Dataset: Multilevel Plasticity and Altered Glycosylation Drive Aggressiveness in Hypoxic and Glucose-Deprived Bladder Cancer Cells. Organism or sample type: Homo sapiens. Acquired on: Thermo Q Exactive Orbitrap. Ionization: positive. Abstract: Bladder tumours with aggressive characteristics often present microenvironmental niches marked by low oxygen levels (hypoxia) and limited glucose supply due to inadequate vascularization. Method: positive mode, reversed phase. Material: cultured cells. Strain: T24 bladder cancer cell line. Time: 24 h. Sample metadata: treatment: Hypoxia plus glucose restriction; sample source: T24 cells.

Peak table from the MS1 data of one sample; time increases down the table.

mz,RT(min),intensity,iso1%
237.146,0.75,2.4e5,-
209.115,0.75,2.3e5,-
150.089,0.75,2.2e5,-
197.101,0.75,1.9e5,-
183.099,0.75,1.4e5,-
533.454,0.75,1.2e5,-
467.102,0.75,1.2e5,-
309.203,0.75,1.2e5,-
257.042,0.75,1.2e5,-
413.266,0.75,1.2e5,-
233.021,0.75,1.1e5,-
181.083,0.75,1.0e5,-
193.131,0.75,9.7e4,-
193.120,0.75,9.1e4,-
519.438,0.75,8.8e4,-
167.068,0.75,7.0e4,-
350.987,0.75,7.0e4,-
193.084,0.75,6.2e4,-
219.083,0.78,2.6e5,-
169.047,0.78,5.2e4,-
114.893,0.80,2.5e5,-
285.996,0.80,2.5e5,-
265.112,0.80,2.4e5,-
185.990,0.80,9.4e4,-
164.008,0.80,9.2e4,-
249.983,0.82,2.9e5,-
229.980,0.82,2.9e5,-
84.045,0.82,2.7e5,-
207.998,0.82,2.4e5,-
258.110,0.82,2.2e5,-
152.032,0.82,2.1e5,-
287.939,0.82,2.1e5,-
282.844,0.82,1.5e5,-
258.865,0.82,1.1e5,-
296.821,0.82,9.6e4,-
88.040,0.82,7.9e4,-
116.035,0.82,5.5e4,-
154.059,0.84,2.7e5,-
280.847,0.84,2.5e5,-
133.074,0.84,2.1e5,-
311.983,0.84,1.8e5,-
97.065,0.84,1.5e5,-
205.195,0.84,1.3e5,-
224.886,0.84,1.2e5,-
260.862,0.84,6.5e4,-
308.762,0.84,6.3e4,-
183.174,0.84,5.5e4,-
162.076,0.86,2.7e5,-
370.052,0.86,2.4e5,-
244.093,0.86,1.7e5,-
144.102,0.86,1.3e5,-
207.174,0.86,9.2e4,-
158.922,0.86,8.6e4,-
512.475,0.86,5.6e4,-
344.058,0.88,2.7e5,-
133.032,0.88,2.2e5,-
164.106,0.88,2.1e5,-
148.043,0.88,1.9e5,-
160.031,0.88,1.7e5,-
262.907,0.88,1.6e5,-
322.077,0.88,1.6e5,-
152.070,0.88,1.5e5,-
268.104,0.88,1.2e5,-
162.091,0.88,1.0e5,-
124.938,0.88,8.0e4,-
152.107,0.88,7.1e4,-
119.050,0.88,6.9e4,-
138.091,0.88,6.4e4,-
124.076,0.88,6.3e4,-
382.693,0.88,5.5e4,-
136.112,0.91,2.8e5,-
86.097,0.91,1.9e5,-
178.032,0.91,1.5e5,-
168.966,0.91,1.1e5,-
324.735,0.91,9.1e4,-
250.804,0.91,9.1e4,-
134.096,0.91,8.5e4,-
127.021,0.91,7.2e4,-
109.011,0.91,5.9e4,-
322.738,0.91,5.8e4,-
178.123,0.93,1.8e5,-
117.103,0.93,1.3e5,-
192.845,0.93,1.1e5,-
195.123,0.93,1.1e5,-
173.916,0.93,1.0e5,-
130.159,0.93,9.8e4,-
121.029,0.93,9.5e4,-
83.061,0.93,8.1e4,-
175.913,0.93,6.9e4,-
109.076,0.93,6.7e4,-
248.807,0.93,6.1e4,-
168.124,0.93,5.7e4,-
141.006,0.95,1.7e5,-
136.016,0.95,1.5e5,-
229.907,0.95,1.4e5,-
225.110,0.95,9.1e4,-
86.061,0.95,9.1e4,-
190.848,0.95,8.7e4,-
292.800,0.95,5.4e4,-
156.984,0.97,2.5e5,-
218.984,0.97,2.0e5,-
117.955,0.97,1.6e5,-
163.956,0.97,1.3e5,-
174.034,0.97,1.0e5,-
169.006,0.97,9.0e4,-
268.821,0.97,8.5e4,-
158.981,0.97,8.4e4,-
143.004,0.97,8.2e4,-
203.007,0.97,7.7e4,-
290.802,0.97,7.6e4,-
213.983,0.97,6.7e4,-
156.138,0.97,5.3e4,-
114.124,0.97,4.0e4,-
171.959,0.99,2.7e5,-
234.956,0.99,2.6e5,-
145.990,0.99,2.0e5,-
195.968,0.99,1.8e5,-
164.921,0.99,1.3e5,-
116.029,0.99,1.1e5,-
104.964,0.99,1.0e5,-
170.961,0.99,1.0e5,-
136.035,0.99,9.9e4,-
126.983,0.99,9.2e4,-
251.889,0.99,8.9e4,-
233.959,0.99,8.2e4,-
161.006,0.99,7.9e4,-
142.939,0.99,7.7e4,-
194.890,0.99,5.5e4,-
157.055,0.99,4.8e4,-
97.515,1.02,2.3e5,-
171.099,1.02,2.1e5,-
94.046,1.02,2.0e5,-
109.522,1.02,1.7e5,-
211.941,1.02,1.3e5,-
192.933,1.02,1.2e5,-
148.944,1.02,1.1e5,-
173.957,1.02,1.1e5,-
111.053,1.02,8.7e4,-
86.026,1.02,8.6e4,-
99.013,1.02,8.4e4,-
135.003,1.02,8.1e4,-
109.023,1.02,7.8e4,-
137.990,1.02,6.2e4,-
189.110,1.02,5.4e4,-
199.130,1.04,2.2e5,-
93.013,1.04,1.7e5,-
153.993,1.04,1.6e5,-
218.051,1.04,1.4e5,-
129.935,1.04,1.1e5,-
117.991,1.04,1.0e5,-
88.510,1.04,9.4e4,-
115.964,1.04,8.2e4,-
110.522,1.04,8.2e4,-
197.001,1.04,7.8e4,-
299.914,1.04,6.3e4,-
99.014,1.06,2.1e5,-
203.975,1.06,1.1e5,-
152.995,1.06,1.1e5,-
113.967,1.06,8.8e4,-
90.009,1.06,8.4e4,-
87.005,1.06,6.5e4,-
112.979,1.06,6.0e4,-
150.941,1.06,5.9e4,-
103.017,1.06,5.6e4,-
151.937,1.08,2.4e5,-
132.930,1.08,1.6e5,-
90.977,1.08,1.2e5,-
183.063,1.08,9.8e4,-
197.078,1.08,8.6e4,-
147.035,1.08,7.6e4,-
158.998,1.08,6.6e4,-
142.967,1.08,5.8e4,-
99.980,1.08,5.8e4,-
308.858,1.08,4.7e4,-
122.020,1.10,2.3e5,-
224.948,1.10,2.3e5,-
186.009,1.10,2.0e5,-
172.112,1.10,7.1e4,-
162.949,1.10,6.7e4,-
113.971,1.10,6.1e4,-
233.021,1.10,5.3e4,-
239.162,1.13,2.3e5,-
162.993,1.13,1.9e5,-
170.981,1.13,1.2e5,-
154.978,1.13,7.6e4,-
125.021,1.13,7.0e4,-
165.088,1.13,6.0e4,-
147.945,1.13,5.5e4,-
245.078,1.13,5.5e4,-
180.959,1.13,5.1e4,-
317.115,1.15,2.9e5,-
210.933,1.15,2.5e5,-
101.004,1.15,2.1e5,-
222.018,1.15,1.5e5,-
284.834,1.15,1.3e5,-
189.959,1.15,8.8e4,-
257.042,1.15,8.3e4,-
169.998,1.15,5.8e4,-
231.971,1.15,5.6e4,-
413.266,1.15,5.0e4,-
129.951,1.17,1.6e5,-
139.073,1.17,1.4e5,-
445.120,1.17,1.1e5,-
136.038,1.17,9.4e4,-
215.164,1.17,7.8e4,-
286.831,1.17,7.7e4,-
196.961,1.17,7.2e4,-
242.072,1.17,6.6e4,-
309.203,1.17,6.4e4,-
134.090,1.17,6.1e4,-
252.980,1.17,5.9e4,-
144.966,1.17,5.6e4,-
164.115,1.17,5.5e4,-
294.863,1.19,1.8e5,-
136.931,1.19,1.4e5,-
145.966,1.19,1.3e5,-
148.933,1.19,1.2e5,-
166.943,1.19,1.1e5,-
102.064,1.19,9.3e4,-
296.860,1.19,7.5e4,-
278.890,1.19,5.6e4,-
215.024,1.19,5.4e4,-
81.071,1.21,2.5e5,-
135.979,1.21,1.7e5,-
277.860,1.21,6.3e4,-
169.990,1.21,5.6e4,-
183.138,1.21,5.6e4,-
233.011,1.24,2.8e5,-
118.943,1.24,2.4e5,-
90.948,1.24,2.4e5,-
157.122,1.24,2.3e5,-
135.945,1.24,2.3e5,-
89.940,1.24,2.2e5,-
129.091,1.24,2.2e5,-
149.961,1.24,2.2e5,-
154.942,1.24,1.9e5,-
105.935,1.24,1.8e5,-
135.117,1.24,1.4e5,-
117.946,1.24,1.3e5,-
176.972,1.24,1.3e5,-
116.986,1.24,1.3e5,-
157.974,1.24,1.3e5,-
99.045,1.24,1.2e5,-
83.050,1.24,1.2e5,-
275.889,1.24,1.2e5,-
177.164,1.24,1.2e5,-
156.966,1.24,1.1e5,-
78.998,1.24,1.1e5,-
120.981,1.24,9.6e4,-
293.855,1.24,9.2e4,-
122.068,1.24,9.2e4,-
117.091,1.24,8.6e4,-
195.102,1.24,8.2e4,-
121.008,1.24,8.1e4,-
163.977,1.24,7.8e4,-
219.031,1.24,7.7e4,-
117.935,1.24,7.4e4,-
88.024,1.24,6.9e4,-
97.102,1.24,6.7e4,-
136.084,1.24,6.0e4,-
237.908,1.24,5.7e4,-
149.978,1.24,5.4e4,-
121.966,1.24,5.3e4,-
137.132,1.26,2.3e5,-
111.044,1.26,2.3e5,-
85.065,1.26,2.1e5,-
145.122,1.26,2.1e5,-
97.008,1.26,1.9e5,-
177.127,1.26,1.8e5,-
107.050,1.26,1.8e5,-
371.101,1.26,1.7e5,-
297.082,1.26,1.5e5,-
173.985,1.26,1.4e5,-
75.081,1.26,1.3e5,-
129.127,1.26,1.3e5,-
271.263,1.26,1.1e5,-
223.064,1.26,9.9e4,-
115.112,1.26,9.3e4,-
186.956,1.26,7.1e4,-
247.206,1.26,5.7e4,-
113.060,1.28,2.2e5,-
202.987,1.28,1.6e5,-
146.997,1.28,1.3e5,-
95.086,1.28,1.3e5,-
89.060,1.28,1.3e5,-
83.086,1.28,1.0e5,-
91.055,1.28,9.1e4,-
97.029,1.28,8.3e4,-
162.055,1.28,6.2e4,-
322.077,1.30,2.5e5,-
147.044,1.30,2.4e5,-
153.127,1.30,2.3e5,-
119.049,1.30,2.2e5,-
111.117,1.30,2.0e5,-
344.059,1.30,1.0e5,-
175.112,1.30,5.4e4,-
127.076,1.32,2.2e5,-
136.016,1.34,1.9e5,-
115.964,1.36,1.0e5,-
113.960,1.36,9.6e4,-
189.959,1.36,6.1e4,-
156.974,1.36,5.1e4,-
124.019,1.39,6.8e4,-
219.113,1.39,5.8e4,-
199.169,1.41,1.7e5,-
113.097,1.41,1.3e5,-
90.009,1.41,1.0e5,-
170.961,1.41,6.8e4,-
197.154,1.41,6.5e4,-
99.014,1.43,2.1e5,-
193.159,1.43,6.6e4,-
512.476,1.43,6.5e4,-
112.095,1.43,6.1e4,-
117.991,1.43,5.2e4,-
150.951,1.43,5.1e4,-
232.026,1.45,1.0e5,-
167.143,1.45,7.9e4,-
109.023,1.45,7.2e4,-
142.004,1.45,7.2e4,-
250.013,1.45,6.8e4,-
200.972,1.45,5.1e4,-
278.890,1.45,4.9e4,-
120.059,1.45,4.9e4,-
213.979,1.47,1.6e5,-
284.099,1.47,1.6e5,-
93.070,1.47,8.4e4,-
98.516,1.47,7.9e4,-
215.024,1.47,6.3e4,-
195.138,1.47,6.0e4,-
112.956,1.49,2.7e5,-
208.944,1.49,1.5e5,-
277.860,1.49,7.9e4,-
237.908,1.49,7.6e4,-
249.185,1.49,7.4e4,-
161.012,1.49,5.8e4,-
183.174,1.49,5.1e4,-
179.118,1.52,1.5e5,-
113.932,1.52,1.0e5,-
161.039,1.52,6.3e4,-
121.029,1.54,2.1e5,-
90.009,1.54,1.3e5,-
136.038,1.54,1.2e5,-
219.898,1.54,9.4e4,-
113.977,1.54,8.4e4,-
109.076,1.54,6.0e4,-
131.967,1.56,1.5e5,-
177.102,1.56,8.5e4,-
100.025,1.58,2.1e5,-
136.005,1.58,1.1e5,-
164.107,1.58,1.1e5,-
136.012,1.58,9.7e4,-
275.900,1.58,9.6e4,-
140.115,1.58,9.3e4,-
87.005,1.58,8.9e4,-
113.951,1.58,7.9e4,-
203.059,1.58,7.5e4,-
100.084,1.60,6.0e4,-
274.901,1.60,5.8e4,-
183.138,1.60,5.7e4,-
149.045,1.60,5.7e4,-
237.116,1.60,5.0e4,-
179.072,1.60,4.7e4,-
173.079,1.63,2.7e5,-
261.888,1.63,9.5e4,-
244.947,1.63,7.3e4,-
162.974,1.63,5.8e4,-
180.960,1.63,5.5e4,-
99.014,1.65,2.8e5,-
110.522,1.65,1.6e5,-
112.007,1.65,1.1e5,-
176.032,1.65,1.1e5,-
318.886,1.65,1.1e5,-
151.097,1.65,9.5e4,-
155.143,1.65,6.7e4,-
148.018,1.67,1.7e5,-
107.071,1.67,8.1e4,-
208.955,1.69,9.4e4,-
223.919,1.69,6.5e4,-
195.925,1.69,5.8e4,-
169.998,1.71,1.3e5,-
141.965,1.71,9.8e4,-
129.055,1.71,8.1e4,-
177.091,1.71,6.6e4,-
130.043,1.71,6.6e4,-
204.045,1.71,6.2e4,-
149.060,1.73,2.6e5,-
90.009,1.73,1.7e5,-
109.023,1.73,1.6e5,-
108.045,1.73,1.0e5,-
83.039,1.73,7.8e4,-
164.115,1.73,7.3e4,-
191.024,1.73,7.3e4,-
138.091,1.73,6.8e4,-
156.984,1.73,6.6e4,-
347.817,1.73,6.5e4,-
181.159,1.73,6.4e4,-
134.097,1.73,6.2e4,-
170.981,1.73,4.7e4,-
141.953,1.75,6.7e4,-
141.914,1.75,5.4e4,-
